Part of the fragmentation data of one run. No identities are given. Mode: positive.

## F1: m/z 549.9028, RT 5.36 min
208.1768[358];295.1573[652];313.1696[805];336.2529[385];355.2238[683];355.7260[442];364.2288[999];364.7313[648];373.7380[389];438.2168[416]

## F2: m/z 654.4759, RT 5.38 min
136.8254[57];152.0662[62];301.1738[999];302.1771[204];317.1563[50];376.2418[146];377.2528[55];501.1316[45];530.7870[42];636.4138[62]

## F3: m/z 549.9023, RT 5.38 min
280.1543[426];295.1611[344];313.1681[358];355.2253[500];355.7250[393];356.2269[374];364.2267[999];364.7298[407];365.2420[295];373.2365[535]

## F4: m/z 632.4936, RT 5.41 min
152.0674[151];169.7990[24];208.0940[58];277.1774[26];305.2555[26];374.6574[28];376.2456[999];376.3625[29];377.2481[306];378.2477[55]

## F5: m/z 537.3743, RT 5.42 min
157.0779[666];197.0340[624];280.1978[847];289.0477[708];362.0720[791];373.7219[708];376.2345[999];440.9111[888];534.4519[694];534.6083[639]

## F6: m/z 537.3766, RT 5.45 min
112.0482[999];127.0325[505];155.0916[484];201.0746[494];259.1110[484];303.1544[652];350.1238[578];383.1492[484];393.2337[526];438.5374[494]

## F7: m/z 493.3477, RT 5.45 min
150.0965[999];242.8822[818];243.1180[891];244.1306[818];288.9197[908];337.1462[818];342.9075[836];419.1741[854];420.1718[872];467.1922[818]

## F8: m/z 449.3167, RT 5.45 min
186.0867[784];247.0122[737];309.1136[799];319.9556[707];337.1626[722];362.2359[707];363.8930[722];376.2428[784];425.8858[999];430.1925[737]

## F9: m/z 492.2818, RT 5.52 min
106.0716[705];135.0505[646];288.9303[999];290.1179[720];335.0773[882];343.6669[646];389.4424[646];390.2833[661];395.3595[720];464.2629[735]

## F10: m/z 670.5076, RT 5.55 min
258.1443[155];290.8816[124];301.1773[100];318.2422[130];371.1034[100];375.8300[96];376.2430[999];377.2451[242];414.2656[102];476.1822[106]

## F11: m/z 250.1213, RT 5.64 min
99.9859[782];111.9428[849];119.9387[799];194.8168[832];211.0697[899];216.9123[933];220.7600[982];232.9341[999];235.0895[799];240.9413[949]

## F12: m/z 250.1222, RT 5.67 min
161.0964[695];162.9736[999];166.0846[912];171.0147[709];186.9235[709];216.9238[738];220.1245[897];224.1106[680];229.1196[782];230.0936[753]

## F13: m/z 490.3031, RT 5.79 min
149.0984[592];150.0549[579];163.1440[678];250.1035[876];270.1071[863];288.9127[999];313.2313[728];356.9030[592];376.2421[900];392.3697[654]

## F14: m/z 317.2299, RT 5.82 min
105.0676[307];122.0599[320];182.1764[307];206.9554[340];214.9150[496];255.1188[313];297.9358[340];308.1519[300];315.1466[457];315.2257[999]

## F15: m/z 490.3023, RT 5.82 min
190.9887[491];220.9315[409];286.9069[393];288.9182[999];288.9532[442];365.1541[360];376.2511[426];384.1584[360];425.1259[352];443.5187[360]

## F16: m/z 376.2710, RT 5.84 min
93.1288[450];152.0685[999];241.0615[383];241.1047[416];264.9638[400];277.2242[391];317.2137[400];337.2295[400];347.2172[458];374.2360[983]

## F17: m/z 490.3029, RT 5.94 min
288.9227[999];392.2024[889]

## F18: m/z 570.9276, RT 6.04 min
266.1588[377];303.1796[318];350.2793[326];369.2385[526];369.7441[526];378.2486[629];387.2531[999];387.7562[821];388.2555[395];390.2573[485]

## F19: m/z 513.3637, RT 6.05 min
142.9687[120];246.0622[176];387.2491[118];390.2628[202];416.2764[999];417.2786[512];418.2820[148];452.2334[139];453.3019[124];511.2307[198]

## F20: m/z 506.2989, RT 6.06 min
242.0130[351];272.0269[302];299.0459[307];314.0345[351];390.2610[999];391.2617[732];420.7261[302];490.2175[381];503.4271[346];504.3322[396]

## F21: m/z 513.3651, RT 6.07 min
225.1069[84];347.1729[88];373.2924[124];386.9208[79];390.2560[108];396.2618[85];416.2738[999];417.2814[276];452.2347[149];487.2317[92]

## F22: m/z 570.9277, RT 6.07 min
207.1709[319];256.0808[410];275.1638[405];284.1794[346];285.1646[513];378.2485[999];378.3297[346];380.2365[367];387.2501[616];390.2579[831]

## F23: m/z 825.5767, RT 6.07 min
236.9512[35];390.2603[999];391.2641[296];392.2647[65];458.2481[299];458.3895[45];459.2540[181];460.2503[60];757.5396[67];758.5154[43]

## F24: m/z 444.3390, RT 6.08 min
154.0226[352];154.1140[389];200.1498[411];263.0852[374];387.2522[999];387.7433[367];401.1808[484];402.1665[360];406.2115[382];408.2838[580]

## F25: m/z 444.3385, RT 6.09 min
140.0614[597];144.0151[574];207.1128[551];257.0901[551];332.1981[586];387.2447[884];388.2570[620];405.1053[609];441.2625[758];441.7684[999]

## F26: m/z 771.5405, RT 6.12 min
133.9887[637];191.1428[695];222.1104[738];226.9510[999];275.1279[594];408.2455[768];570.8121[652];578.9571[652];690.1663[695];734.1179[637]

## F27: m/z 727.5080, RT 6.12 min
135.0507[398];274.9562[463];359.1403[406];362.9401[390];363.1995[390];369.1085[447];390.2626[999];391.2671[439];440.8740[430];489.7657[422]

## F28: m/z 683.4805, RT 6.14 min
158.9619[170];279.2131[170];294.9340[154];302.1243[157];390.2592[999];476.4644[167];517.2941[164];530.3018[170];659.7163[154];681.4095[170]

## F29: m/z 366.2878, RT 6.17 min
109.0978[34];114.0564[25];142.0856[306];144.1008[82];145.1079[22];207.1740[32];276.2299[34];294.2391[24];350.2688[999];351.2727[199]

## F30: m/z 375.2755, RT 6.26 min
198.0298[916];210.1079[900];248.8481[966];257.2273[916];262.1146[999];331.2211[816];334.1706[966];346.1910[849];352.2815[999];366.2920[866]

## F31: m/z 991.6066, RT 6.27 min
164.1393[24];166.0879[25];192.1006[32];480.2680[26];506.2644[999];507.2662[427];508.2617[565];509.2654[155];513.3237[32];925.1664[25]

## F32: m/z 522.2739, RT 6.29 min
142.9425[718];279.1498[593];342.9774[624];387.1327[734];390.2535[999];390.2951[812];393.1507[624];454.0500[640];486.4111[640];520.2176[687]

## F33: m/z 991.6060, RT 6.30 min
226.9592[74];352.8996[61];478.2621[59];504.2485[73];506.2635[999];507.2651[289];508.2632[458];509.2653[207];842.1967[65];900.9337[70]

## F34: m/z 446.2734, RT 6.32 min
135.0598[564];229.0748[611];316.8874[588];346.1729[623];355.0752[541];365.1430[788];375.2476[599];390.2517[999];397.1781[599];425.2577[564]

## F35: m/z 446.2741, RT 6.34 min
226.2099[670];253.7852[659];332.9381[625];358.9889[602];369.9533[602];372.4455[602];375.2198[727];444.2383[806];444.3022[806];444.7485[999]

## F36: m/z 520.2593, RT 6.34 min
315.9946[720];350.1789[622];410.1313[720];486.2830[590];499.1818[720];499.2885[884];507.5033[802];517.3800[655];518.2257[655];518.3599[999]

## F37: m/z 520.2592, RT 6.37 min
188.1031[721];210.0180[721];306.0516[737];335.0690[754];345.1542[999];360.2148[950];449.2314[655];498.5099[721];502.1869[787];518.3708[787]

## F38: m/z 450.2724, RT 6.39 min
131.0482[22];168.0374[23];184.0504[24];227.0696[23];390.2163[27];391.2231[37];408.2249[40];434.2877[31];447.2453[397];448.2407[999]

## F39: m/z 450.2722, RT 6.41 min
253.9563[38];386.1222[37];390.2198[43];391.2226[83];408.2307[65];410.2358[38];434.2926[79];442.3075[38];447.2474[505];448.2401[999]

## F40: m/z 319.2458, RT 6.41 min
172.0363[248];199.9947[243];261.1195[271];269.3254[262];270.1309[390];271.1345[266];280.9142[252];291.6857[233];306.0971[243];317.2079[999]

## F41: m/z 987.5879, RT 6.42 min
232.0975[20];440.3342[23];444.2236[31];504.2520[999];505.2542[361];505.4168[28];506.2486[570];507.2500[160];508.2499[66];508.2811[62]

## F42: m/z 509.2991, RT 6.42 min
164.1094[21];192.1014[77];435.2376[17];446.2264[22];447.2330[25];504.7236[16];505.2495[23];506.2771[999];506.3681[19];507.2743[566]

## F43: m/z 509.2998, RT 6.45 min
164.1065[94];233.8909[36];369.2484[39];446.2228[45];505.2527[40];505.2943[65];505.3398[39];506.2570[999];507.1667[37];507.2551[976]

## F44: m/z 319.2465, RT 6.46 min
153.9802[283];195.9490[283];223.1667[288];229.2275[320];261.1063[272];270.1427[272];281.1607[353];299.3070[315];313.6987[337];317.2057[999]

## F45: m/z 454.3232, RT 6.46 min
135.0800[569];156.1336[505];166.0823[548];202.0711[516];228.0629[580];340.9520[558];376.1911[558];390.2514[999];417.2259[516];452.2754[644]

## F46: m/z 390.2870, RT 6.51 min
269.1194[643];306.3788[593];308.3431[653];313.2082[524];350.2714[465];366.6834[504];380.2666[504];387.3819[544];388.2402[999];388.2712[653]

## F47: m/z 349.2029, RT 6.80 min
59.9573[391];93.0691[340];105.0672[347];128.0726[441];143.9955[369];195.1468[340];197.0251[362];255.8336[391];333.2763[999];347.2514[615]

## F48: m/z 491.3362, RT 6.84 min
197.1281[569];208.1384[556];215.0714[582];220.9362[999];288.9193[721];391.2252[632];413.2873[695];425.1811[796];488.3604[582];489.3285[582]

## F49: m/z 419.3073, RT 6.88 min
86.9395[365];221.0368[395];226.9579[410];227.0778[440];253.7398[365];281.9067[350];350.2707[492];351.2498[365];359.1836[395];372.2507[999]

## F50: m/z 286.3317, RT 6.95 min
116.1071[142];135.1190[151];144.0979[148];157.0198[157];190.1579[145];229.0914[154];266.1385[142];268.3031[187];284.2965[260];284.3299[999]

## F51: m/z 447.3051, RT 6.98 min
197.1140[913];227.9422[792];264.9339[896];300.9128[827];301.1874[896];318.0626[878];345.2271[896];376.8814[999];405.1552[913];427.3092[948]

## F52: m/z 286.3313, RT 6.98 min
110.8542[142];127.0676[145];133.0979[145];145.1102[226];183.0386[203];220.9294[199];258.1495[172];284.2994[176];284.3318[999]

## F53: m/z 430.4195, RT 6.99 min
186.1561[314];226.9543[411];292.9060[274];311.2939[999];319.1531[263];330.2080[274];356.2588[308];380.0988[263];386.9228[325];411.1255[263]

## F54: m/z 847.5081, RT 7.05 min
180.0702[527];226.9516[999];310.2146[561];359.1192[494];424.9224[606];634.7679[516];701.2690[527];708.8359[516];710.2036[539];725.3275[539]

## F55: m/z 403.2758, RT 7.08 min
115.9033[943];146.0079[851];182.0784[851];217.1129[870];225.0427[851];290.9097[851];291.1678[999];309.6642[814];383.1383[888];390.2685[888]

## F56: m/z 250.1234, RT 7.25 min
117.9370[999];140.0548[819];155.0137[704];179.0062[885];180.0915[917];180.1236[770];183.1867[950];208.9401[704];216.1730[721];238.9484[868]

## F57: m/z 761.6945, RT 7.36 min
164.1045[92];178.1196[60];221.1726[92];222.1808[41];236.1608[64];264.1956[52];374.3004[108];390.2534[68];392.3127[999];393.3170[206]

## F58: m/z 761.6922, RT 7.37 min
164.1010[83];221.1767[95];262.1766[137];362.9194[93];374.2990[101];390.2940[87];391.2564[79];392.3126[999];393.3163[352];394.3091[102]

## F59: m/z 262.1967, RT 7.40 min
97.1011[744];132.9807[765];204.1437[914];219.0911[787];222.0644[744];224.1333[999];226.2446[893];244.2470[999];246.1822[914];260.2861[914]

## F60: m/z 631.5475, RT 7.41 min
194.1107[66];222.0852[69];262.1774[999];263.1218[150];263.1819[138];264.1187[83];374.2994[84];392.3119[650];393.3207[231];394.3761[66]

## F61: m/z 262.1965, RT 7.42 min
136.0878[630];168.0161[630];187.0832[707];194.0249[784];207.1461[676];217.0782[753];223.9577[753];242.9210[676];249.2991[999];254.1552[707]

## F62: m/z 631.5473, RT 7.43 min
216.9345[73];226.9548[140];262.1767[999];263.1786[219];288.9199[93];375.3030[76];392.3099[451];393.3108[124];459.5555[82];548.8347[85]

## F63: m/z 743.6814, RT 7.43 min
210.2010[83];352.3258[71];374.3006[999];375.3034[171];376.2520[134];376.3157[101];392.3074[204];393.3187[75];542.9203[75];666.7438[79]

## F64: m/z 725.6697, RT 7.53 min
158.9625[93];174.1066[89];288.9234[105];374.3027[999];375.3049[271];548.3361[105];554.8234[93];591.2772[100];635.2449[87];722.4722[148]

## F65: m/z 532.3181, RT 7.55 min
172.0645[662];199.1311[824];238.1619[612];289.9338[637];443.9946[624];472.2613[999];481.3307[599];497.3056[762];513.4916[599];529.3049[637]

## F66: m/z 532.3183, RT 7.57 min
211.1150[803];226.9641[967];250.1391[901];306.1401[934];329.8145[754];391.2571[754];394.9780[819];402.8758[786];472.2447[999];509.1673[852]

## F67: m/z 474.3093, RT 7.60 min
256.0881[890];262.1768[981];275.8896[890];315.1558[872];361.3180[817];385.2731[908];403.0035[999];436.2792[981];438.2517[908];472.2737[999]

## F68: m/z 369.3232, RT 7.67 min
125.1124[451];172.1300[519];173.8232[461];231.0567[490];287.8603[451];289.1583[595];334.1509[500];367.1939[461];367.2368[999];367.2851[605]

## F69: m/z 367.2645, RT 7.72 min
62.9903[796];116.0524[825];147.1141[724];163.8506[796];220.9245[724];228.1979[811];325.9800[796];326.0519[854];327.2203[999];365.1106[738]

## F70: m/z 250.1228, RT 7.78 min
123.0774[753];135.0571[719];145.0984[736];185.0448[824];208.1817[999];233.0425[613];233.1428[806]

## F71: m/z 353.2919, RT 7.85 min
141.1276[653];164.0369[639];196.1629[666];210.2256[666];221.1120[680];281.2742[722];284.9071[805];322.7012[653];335.2959[999];351.1844[791]

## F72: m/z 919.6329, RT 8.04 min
158.9677[739];226.9569[584];288.9372[753];302.1786[558];461.0255[636];462.1072[700];504.2450[649];677.9760[999];678.0261[545];789.9861[558]

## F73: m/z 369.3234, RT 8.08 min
220.9305[77];285.6967[112];298.9108[83];327.2286[999];328.2373[202];338.8785[82];345.2377[130];346.2378[106];350.2648[85];367.2165[77]

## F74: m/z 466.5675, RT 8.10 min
95.0881[398];207.7856[999];250.9360[398];299.0451[437];329.8398[398];337.1079[407];432.3807[427];442.8926[427];463.3650[407];464.2951[465]

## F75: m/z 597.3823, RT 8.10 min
158.9636[571];200.9438[584];226.9478[999];306.1834[662];307.2849[610];366.8125[545];392.1748[701];465.0115[597];594.2769[597];595.3810[597]

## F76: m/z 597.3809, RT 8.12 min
115.0569[688];214.1593[713];226.9481[908];276.0683[675];277.1540[739];288.9225[766];365.2631[700];534.7908[713];562.8547[675];595.3714[999]

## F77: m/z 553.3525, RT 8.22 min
172.0492[838];210.1102[838];220.9368[785];247.1082[892];248.0696[981];250.1929[803];331.1970[821];395.8214[838];527.9469[874];528.9808[999]

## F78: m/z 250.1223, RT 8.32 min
166.0848[709];202.9859[799];214.9197[600];215.2703[781];219.8701[999];233.9458[854]

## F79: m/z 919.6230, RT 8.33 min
222.9913[533];226.9526[799];402.3051[511];435.8640[500];519.2399[522];580.2773[566];610.2915[710];615.9781[522];789.9763[866];917.5700[999]

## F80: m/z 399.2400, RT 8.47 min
156.1365[949];243.0760[837];244.0922[675];255.2705[712];269.8707[712];300.1427[999];334.0568[687];352.0576[662];380.3596[911];391.3164[637]

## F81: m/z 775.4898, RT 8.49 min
158.9638[36];226.9524[108];399.2104[999];400.2099[205];401.2076[131];401.2973[38];402.2038[59];498.8926[38];565.1472[38];773.4735[45]

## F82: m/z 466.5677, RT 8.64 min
237.2293[739];239.1304[698];253.1951[739];353.2697[739];362.9238[999];447.3684[711];448.3960[711];463.7764[698];464.2222[903];464.4967[835]

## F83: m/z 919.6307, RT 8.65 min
226.9518[869];269.9653[768];388.8360[753];430.9269[999];531.2192[695];580.2670[710];635.3057[680];677.9681[724];854.5561[680];917.5742[912]

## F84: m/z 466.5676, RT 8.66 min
135.0547[774];185.1398[838];235.1406[999];262.9297[709];294.9335[774];348.2556[709];362.9264[822];433.3170[935];444.2721[709];464.4500[886]

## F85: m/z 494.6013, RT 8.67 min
98.0608[281];243.2846[224];253.2619[239];288.9242[999];401.2442[297];425.1370[224];428.9122[270];462.9673[239];469.1194[255];492.5647[359]

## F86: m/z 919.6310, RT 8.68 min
197.1928[605];241.7970[647];441.3407[647];453.9509[676];503.2398[999];517.3464[619];759.0571[605];789.9749[732];808.4692[647];901.5460[647]

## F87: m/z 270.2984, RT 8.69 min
131.0467[597];158.9572[999];167.7972[666];171.0923[597];186.9556[583];226.1434[819];235.0489[527];244.8712[652];246.8672[652];251.0496[957]

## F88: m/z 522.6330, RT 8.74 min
270.3145[803];317.8956[767];383.8401[785];385.8820[767];405.8844[981];407.6986[838];443.3734[696];456.8501[803];499.3127[999];506.3636[803]

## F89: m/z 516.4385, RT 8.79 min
88.1199[634];217.0403[622];221.9433[646];234.1477[999];243.9379[560];254.1428[694];311.1306[585];341.1170[670];424.7713[573];513.9654[622]

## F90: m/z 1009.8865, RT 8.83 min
226.9501[103];320.8550[81];354.9119[79];516.3998[999];516.4711[106];517.4036[531];518.4045[189];560.7926[106];903.4094[83];966.5212[79]

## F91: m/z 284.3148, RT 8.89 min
111.0765[706];130.8394[723];135.1169[723];171.1026[758];241.8213[999];247.1703[758];249.0009[913];258.8662[723];268.2984[672];282.1842[741]

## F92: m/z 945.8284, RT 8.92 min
109.9154[18];234.1479[109];250.1137[15];484.3749[999];485.3143[16];485.3788[388];486.3775[75];488.2766[14];494.5620[15];805.1661[15]

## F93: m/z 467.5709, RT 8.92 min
109.0637[352];194.1664[394];226.9549[369];236.1788[344];276.1870[369];444.3802[344];446.3864[924];447.3925[999];448.4124[344];465.2707[361]

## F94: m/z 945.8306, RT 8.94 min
173.1601[23];200.9528[22];226.9528[23];234.1465[101];422.3264[21];484.3768[999];485.3773[461];486.3796[71];847.7748[21];943.9922[24]

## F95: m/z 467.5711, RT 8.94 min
132.9834[881];242.2864[897];250.1014[881];256.1678[779];279.0954[830];290.2708[948];352.8644[762];400.8293[813];446.3871[999];448.7501[796]

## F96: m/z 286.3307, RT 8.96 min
113.0653[248];162.0977[212];196.9775[181];220.9329[385];224.0266[193];227.1861[232];237.9102[204];244.0672[185];261.1961[252];284.2959[999]

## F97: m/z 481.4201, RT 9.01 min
154.0939[229];220.9338[265];221.1172[229];234.1469[999];243.1077[234];366.2110[234];439.3195[224];443.2995[224];449.8938[265];466.3650[270]

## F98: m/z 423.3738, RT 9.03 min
220.9308[784];231.0965[753];254.0639[830];285.1626[845];288.9234[999];313.2021[722];337.3386[814];388.2364[722];403.3958[738];421.2238[769]

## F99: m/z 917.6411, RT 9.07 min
242.9245[575];265.2903[662];427.1620[549];607.2532[999];623.2399[649];651.8751[562];677.3019[562];789.9930[787];846.6337[787];886.5714[762]

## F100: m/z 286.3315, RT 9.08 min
90.9767[142];144.1005[146];151.1068[153];220.9339[142];243.0919[146];244.1429[178];247.2049[156];267.2647[149];268.2939[156];284.2932[999]

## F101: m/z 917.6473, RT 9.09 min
203.1105[549];288.9318[516];338.9044[505];436.8532[516];500.9026[494];519.2842[571];580.2520[889];608.2454[494];623.2527[999];805.3365[724]

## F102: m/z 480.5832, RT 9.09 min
168.0680[224];177.1714[255];216.9260[275];234.1443[999];264.8076[229];321.7364[240];354.9572[209];437.2318[229];443.2603[219];447.1875[255]

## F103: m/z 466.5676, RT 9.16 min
110.8818[471];117.0746[480];187.1138[471];226.9463[480];250.1177[490];278.2854[480];392.8618[519];424.0262[547];445.3934[999];463.3129[855]

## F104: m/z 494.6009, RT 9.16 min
130.9536[809];137.0604[775];177.1136[913];226.9529[999];242.2769[792];270.3192[844];288.9195[964];420.1829[878];437.9488[792];492.0619[758]

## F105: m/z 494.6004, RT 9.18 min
66.0433[508];153.9555[463];220.9300[418];226.9501[999];270.3104[400];288.9219[608];385.2353[409];444.4230[409];445.3969[500];469.7963[445]

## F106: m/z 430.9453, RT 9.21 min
91.0509[73];226.9490[999];260.1104[72];276.1445[72];405.8014[75];411.3122[65];412.8069[69];428.3283[62];428.7349[65];429.3016[98]

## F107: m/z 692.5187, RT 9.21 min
226.9514[999];285.8249[749];302.2199[799];354.8637[916];385.2324[866];420.8842[749];494.5541[782];522.6057[833];608.8814[816];614.4085[749]

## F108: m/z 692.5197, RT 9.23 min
226.9484[999];318.8376[442];385.2262[495];424.8977[628];430.8969[451];466.5253[442];486.8722[442];556.8578[486];560.8636[504];677.5543[442]

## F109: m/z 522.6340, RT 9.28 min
283.1561[745];288.9182[954];317.8927[820];386.8568[745];466.2353[760];481.3407[745];485.7814[835];519.8179[849];520.3939[745];520.5844[999]

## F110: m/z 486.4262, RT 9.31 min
234.1453[437];263.1170[159];331.2224[159];350.8939[205];352.8350[159];406.1666[166];411.1067[155];460.2012[184];483.5479[169];484.3729[999]

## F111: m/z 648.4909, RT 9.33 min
154.0446[604];312.8713[592];411.0383[558];430.9180[999];442.8672[848];446.8139[592];500.9214[558];518.3341[558];612.9401[569];643.8881[592]

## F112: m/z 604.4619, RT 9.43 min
174.9457[815];200.9723[737];201.1670[737];226.9514[999];228.0331[661];266.1698[692];468.7791[676];564.4948[737];565.1202[783];601.0990[783]

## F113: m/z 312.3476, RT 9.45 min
97.8796[719];142.1223[631];158.9638[666];160.9850[666];237.2143[789];241.9549[754];254.2860[929];270.2797[649];287.0376[999];310.3071[876]

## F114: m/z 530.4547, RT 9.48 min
198.0292[478];226.9490[999];358.2458[399];363.2503[426];365.3584[426];436.7912[426];457.1365[469];493.1301[478];496.3324[521];499.4007[408]

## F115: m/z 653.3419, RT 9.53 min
226.9508[974];446.8829[441];447.9319[484];465.2187[533];492.2178[397];549.2851[999];551.2604[391];566.2908[695];620.4129[558];621.3994[441]

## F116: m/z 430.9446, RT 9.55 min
135.0457[119];158.9635[334];184.8857[106];226.9512[999];296.9402[100];319.3039[106];320.8705[106];407.7248[113];408.7582[98];429.3121[173]

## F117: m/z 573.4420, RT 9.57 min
164.9229[749];191.1838[826];233.1526[769];314.8460[999];434.2711[884];437.2663[980];465.2275[846];499.6978[865];565.8858[807];566.5353[960]

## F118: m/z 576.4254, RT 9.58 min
226.9489[678];306.9091[546];378.9103[500];440.7522[500];442.8717[810];540.3429[546];565.8931[726];566.3979[500];573.3967[792];574.9049[999]

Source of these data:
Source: Cyanobacteria
Instrument: maXis
Preparation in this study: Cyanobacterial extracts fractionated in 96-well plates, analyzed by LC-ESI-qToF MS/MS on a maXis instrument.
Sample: method: LC-ESI-qToF MS/MS, maXis
Study: Cyanobacteria
MassIVE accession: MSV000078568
